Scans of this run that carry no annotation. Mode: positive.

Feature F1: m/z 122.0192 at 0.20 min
62.9293 3
72.9373 12
76.0167 1
78.9972 3
80.9452 9
90.9479 7
97.0076 20
99.0031 2
116.9661 22
122.0192 100

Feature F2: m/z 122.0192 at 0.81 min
60.9871 2
62.9293 3
72.9372 12
78.9972 3
80.9452 4
90.9475 3
97.0075 24
98.9552 2
99.0032 7
104.0083 2
108.9583 2
116.9662 24
122.0191 100

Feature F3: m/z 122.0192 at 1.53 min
62.9296 2
72.9374 12
78.9971 3
80.9452 8
90.9477 3
93.0699 1
97.0077 22
99.0031 2
104.0083 2
116.9661 18
122.0192 100

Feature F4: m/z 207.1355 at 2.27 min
115.9638 100
133.9744 13
165.1134 8
184.0005 8
207.1362 87

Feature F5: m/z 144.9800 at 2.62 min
62.9294 20
103.9555 14
121.9661 100
144.9821 4

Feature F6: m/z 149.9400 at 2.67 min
83.0382 26
90.9038 31
105.0333 100
121.0285 55

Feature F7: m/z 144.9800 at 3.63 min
62.9295 12
103.9556 13
120.9648 5
121.9661 100

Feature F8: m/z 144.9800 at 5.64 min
62.9294 20
103.9555 14
120.9650 4
121.9662 100
144.9822 4

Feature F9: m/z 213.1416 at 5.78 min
126.8271 4
129.0477 15
131.0268 4
131.9300 16
145.0429 36
149.9407 30
183.8516 4
195.1316 23
197.1104 8
213.1418 100

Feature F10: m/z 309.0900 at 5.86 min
137.0921 3
210.0095 4
227.0349 13
228.0186 5
229.0144 20
268.0615 100
309.0874 9

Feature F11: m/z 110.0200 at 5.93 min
69.0450 11
72.9374 9
77.9988 7
83.0605 3
87.0041 100
88.0043 8
90.9478 4
93.0448 5
96.0093 10
97.0096 5

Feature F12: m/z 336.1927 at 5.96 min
99.9847 6
213.1135 24
218.8676 11
219.1086 7
336.1930 100

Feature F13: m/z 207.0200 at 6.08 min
113.9636 5
115.9641 100
116.9722 5
124.0872 4
133.9747 32
148.0869 4
165.1135 7
165.9911 7
184.0018 12

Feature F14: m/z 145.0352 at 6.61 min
62.9295 8
84.9598 13
97.0075 10
103.9557 5
121.9662 42
122.0193 100
140.0300 5

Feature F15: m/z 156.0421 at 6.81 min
65.9257 3
70.9585 4
72.9373 16
73.9378 5
73.9484 3
74.0966 17
75.0906 3
83.9302 5
90.9476 9
92.9158 4
113.9637 9
114.9666 7
115.9643 5
130.0625 5
131.9738 6
132.9589 6
142.9677 9
156.0422 100

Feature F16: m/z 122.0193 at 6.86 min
55.9349 4
60.9869 2
62.9294 4
72.9374 26
78.9973 5
80.9453 2
90.9478 15
91.9118 1
95.0491 1
97.0077 21
99.0033 2
104.0091 4
105.8490 1
108.9582 2
110.9428 1
113.9642 4
116.9663 13
122.0192 100

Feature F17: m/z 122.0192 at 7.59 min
55.9347 2
72.9374 12
78.9971 6
80.9452 6
80.9687 2
90.9476 8
97.0075 24
99.0031 3
113.9631 2
116.9661 16
119.0853 1
122.0192 100

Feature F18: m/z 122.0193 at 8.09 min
60.9870 1
72.9375 7
78.9970 2
80.9453 1
97.0076 21
99.0031 2
116.9660 12
122.0193 100

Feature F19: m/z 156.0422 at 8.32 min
60.0415 4
69.9869 4
72.9374 9
74.0967 22
90.9476 6
113.9639 20
130.0629 8
156.0420 100

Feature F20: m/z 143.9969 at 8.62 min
84.9598 100
97.0075 3
102.9705 17
120.0236 5
120.9810 5
122.0192 30
134.0122 4

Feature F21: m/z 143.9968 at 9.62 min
84.9598 100
97.0078 4
102.9701 22
120.0237 10
120.9813 4
122.0191 34

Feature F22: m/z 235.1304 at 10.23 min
78.9667 6
143.1345 7
193.0027 6
211.9416 11
235.1311 100

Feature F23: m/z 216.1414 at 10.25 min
73.0474 7
73.9526 6
92.0209 6
92.0528 8
133.9275 29
151.9379 70
157.0262 8
176.1465 7
184.7946 6
184.8486 7
216.1415 100

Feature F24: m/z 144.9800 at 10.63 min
62.9295 17
103.9555 12
121.9661 100
144.9819 3

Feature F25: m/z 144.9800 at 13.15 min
62.9294 22
103.9557 13
121.9661 100

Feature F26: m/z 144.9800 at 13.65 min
62.9295 19
103.9556 13
121.9662 100

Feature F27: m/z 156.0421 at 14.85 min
72.9374 22
74.0966 18
74.9376 7
90.9476 7
102.9482 5
113.9637 28
114.9654 8
115.9643 7
130.0629 7
131.9742 20
132.9750 6
133.9746 6
142.9669 20
156.0422 100

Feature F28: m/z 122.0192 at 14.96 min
54.0064 1
60.9868 1
62.9295 2
72.9375 10
76.1072 1
78.9971 4
80.9454 1
90.9477 5
95.9669 1
97.0077 20
99.0030 2
104.0089 1
116.9659 9
122.0192 100

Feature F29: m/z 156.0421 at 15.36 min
66.0887 4
72.9374 17
73.9381 4
74.0966 15
90.9472 4
100.1223 4
112.9787 4
113.9639 21
114.9639 4
115.9639 4
130.0628 9
131.9742 5
142.9669 7
156.0421 100

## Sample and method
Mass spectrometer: Q Exactive
Method: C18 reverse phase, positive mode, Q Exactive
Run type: blank
Project: ONR Primary - Stool
Keywords: GNPS, stool, sleep, metabolomics
